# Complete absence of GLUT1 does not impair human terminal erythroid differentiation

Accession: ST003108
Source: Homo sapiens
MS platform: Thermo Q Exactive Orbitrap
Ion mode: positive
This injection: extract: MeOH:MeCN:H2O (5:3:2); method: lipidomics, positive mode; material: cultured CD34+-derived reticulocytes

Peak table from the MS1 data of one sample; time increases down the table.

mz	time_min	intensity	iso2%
277.144	4.22	3.8e4	-
257.168	4.22	3.5e4	-
315.180	4.22	3.4e4	-
187.097	4.22	3.3e4	-
332.170	4.22	3.3e4	-
313.164	4.22	3.2e4	-
167.070	4.22	3.1e4	-
464.373	4.22	3.1e4	-
175.985	4.22	2.9e4	-
178.123	4.22	2.6e4	-
270.170	4.22	2.5e4	-
173.081	4.22	2.5e4	-
378.218	4.24	1.2e5	-
290.160	4.24	1.0e5	-
156.158	4.24	7.7e4	-
179.107	4.24	7.4e4	-
163.075	4.24	7.2e4	-
208.118	4.24	7.0e4	-
215.128	4.24	5.4e4	-
165.091	4.24	5.0e4	-
311.185	4.24	4.3e4	-
392.228	4.24	4.1e4	-
257.211	4.24	3.2e4	-
255.123	4.24	3.2e4	-
189.091	4.24	3.1e4	-
242.139	4.24	3.0e4	-
179.143	4.24	3.0e4	-
234.134	4.24	3.0e4	-
231.159	4.24	2.7e4	-
273.133	4.24	2.6e4	-
499.246	4.24	2.5e4	-
360.208	4.27	8.0e4	-
199.169	4.27	4.4e4	-
363.253	4.27	3.8e4	-
243.159	4.27	3.1e4	-
399.249	4.27	2.5e4	-
505.083	4.29	3.6e4	-
528.322	4.29	3.0e4	-
164.092	4.29	2.3e4	-
457.199	4.33	5.1e4	-
362.217	4.33	3.7e4	-
410.326	4.33	3.3e4	-
177.091	4.33	3.2e4	-
299.185	4.33	2.9e4	-
601.487	4.33	2.8e4	-
274.274	4.35	6.2e4	-
366.976	4.35	3.1e4	-
233.154	4.35	2.8e4	-
314.147	4.35	2.7e4	-
502.374	4.35	2.5e4	-
218.943	4.35	2.5e4	-
394.346	4.35	2.4e4	-
251.128	4.37	1.7e5	-
387.181	4.37	3.6e4	-
311.295	4.37	3.5e4	-
283.190	4.37	2.9e4	-
140.107	4.37	2.8e4	-
424.364	4.37	2.8e4	-
439.188	4.37	2.5e4	-
173.117	4.37	2.4e4	-
191.143	4.37	2.3e4	-
201.112	4.42	4.4e4	-
245.056	4.42	3.2e4	-
249.149	4.42	2.9e4	-
346.186	4.42	2.7e4	-
132.143	4.42	2.7e4	-
283.175	4.42	2.5e4	-
210.113	4.42	2.4e4	-
401.159	4.42	2.3e4	-
527.320	4.44	1.2e5	-
190.107	4.44	5.7e4	-
248.050	4.44	5.4e4	-
274.165	4.44	4.5e4	-
262.150	4.44	3.8e4	-
390.212	4.44	3.4e4	-
235.133	4.44	3.1e4	-
506.082	4.44	3.0e4	-
316.176	4.44	2.8e4	-
152.071	4.44	2.8e4	-
523.094	4.44	2.4e4	-
135.084	4.46	6.2e4	-
265.216	4.46	2.8e4	-
180.138	4.46	2.6e4	-
336.202	4.48	5.1e4	-
230.139	4.48	3.1e4	-
316.212	4.48	2.5e4	-
765.576	4.48	2.2e4	-
269.175	4.50	4.6e4	-
254.175	4.50	2.8e4	-
193.007	4.53	1.4e5	-
209.201	4.53	8.7e4	-
198.149	4.53	5.7e4	-
223.133	4.53	4.9e4	-
281.175	4.53	3.9e4	-
201.002	4.53	2.7e4	-
183.113	4.53	2.5e4	-
231.068	4.55	5.5e4	-
436.342	4.57	5.1e4	-
309.206	4.57	2.6e4	-
399.249	4.57	2.4e4	-
228.020	4.59	1.3e5	-
376.232	4.59	4.9e4	-
186.995	4.59	4.6e4	-
251.047	4.59	4.0e4	-
401.232	4.59	3.6e4	-
307.190	4.59	3.3e4	-
430.244	4.59	3.1e4	-
136.940	4.59	3.0e4	-
394.244	4.59	2.9e4	-
236.165	4.59	2.7e4	-
294.179	4.59	2.6e4	-
300.181	4.59	2.4e4	-
355.285	4.59	2.4e4	-
364.197	4.59	2.4e4	-
286.165	4.59	2.2e4	-
288.181	4.59	2.2e4	-
201.975	4.59	2.2e4	-
271.051	4.61	1.7e5	-
265.144	4.61	7.3e4	-
202.092	4.61	5.7e4	-
348.202	4.61	5.0e4	-
221.117	4.61	4.5e4	-
253.180	4.61	4.3e4	-
225.149	4.61	4.0e4	-
182.190	4.61	3.9e4	-
301.165	4.61	3.2e4	-
299.150	4.61	3.2e4	-
734.390	4.61	3.1e4	-
302.196	4.61	3.1e4	-
182.118	4.61	2.7e4	-
151.097	4.61	2.7e4	-
173.117	4.61	2.7e4	-
239.201	4.61	2.6e4	-
169.086	4.63	1.4e5	-
229.144	4.63	6.0e4	-
306.155	4.63	3.6e4	-
188.128	4.63	2.6e4	-
198.113	4.63	2.5e4	-
254.139	4.63	2.4e4	-
147.117	4.63	2.4e4	-
204.020	4.66	1.4e5	-
170.154	4.66	1.2e5	-
183.102	4.66	1.0e5	-
137.096	4.66	7.9e4	-
288.066	4.66	7.8e4	-
167.107	4.66	7.2e4	-
185.117	4.66	5.4e4	-
166.086	4.66	4.8e4	-
269.138	4.66	3.9e4	-
225.113	4.66	3.8e4	-
239.164	4.66	3.7e4	-
278.160	4.66	3.4e4	-
332.207	4.66	3.0e4	-
339.290	4.66	2.8e4	-
250.144	4.66	2.7e4	-
252.160	4.66	2.5e4	-
212.037	4.68	1.1e5	-
318.191	4.68	5.8e4	-
239.128	4.68	5.5e4	-
230.024	4.68	5.3e4	-
199.097	4.68	4.8e4	-
271.190	4.68	3.1e4	-
353.341	4.68	2.8e4	-
321.206	4.68	2.8e4	-
139.039	4.68	2.7e4	-
313.237	4.68	2.5e4	-
229.107	4.68	2.4e4	-
198.185	4.70	4.5e4	-
237.149	4.70	4.4e4	-
276.144	4.70	3.9e4	-
290.269	4.70	3.3e4	-
216.123	4.70	3.2e4	-
211.169	4.70	2.5e4	-
241.107	4.70	2.5e4	-
396.229	4.72	1.6e5	-
642.343	4.72	8.4e4	-
241.143	4.72	4.6e4	-
304.176	4.72	4.0e4	-
257.139	4.72	3.5e4	-
292.175	4.72	3.2e4	-
239.225	4.74	9.4e4	-
678.364	4.74	7.1e4	-
245.186	4.74	6.0e4	-
470.090	4.74	5.6e4	-
471.089	4.74	5.5e4	-
435.142	4.74	3.5e4	-
225.209	4.76	1.8e5	-
211.194	4.76	1.2e5	-
256.184	4.76	8.5e4	-
469.093	4.76	8.1e4	-
227.206	4.76	6.2e4	-
332.331	4.76	6.0e4	-
304.300	4.76	4.9e4	-
451.119	4.76	4.3e4	-
298.347	4.76	4.0e4	-
326.378	4.76	3.7e4	-
343.296	4.76	3.6e4	-
164.092	4.76	3.2e4	-
260.117	4.79	2.0e5	-
263.170	4.79	1.7e5	-
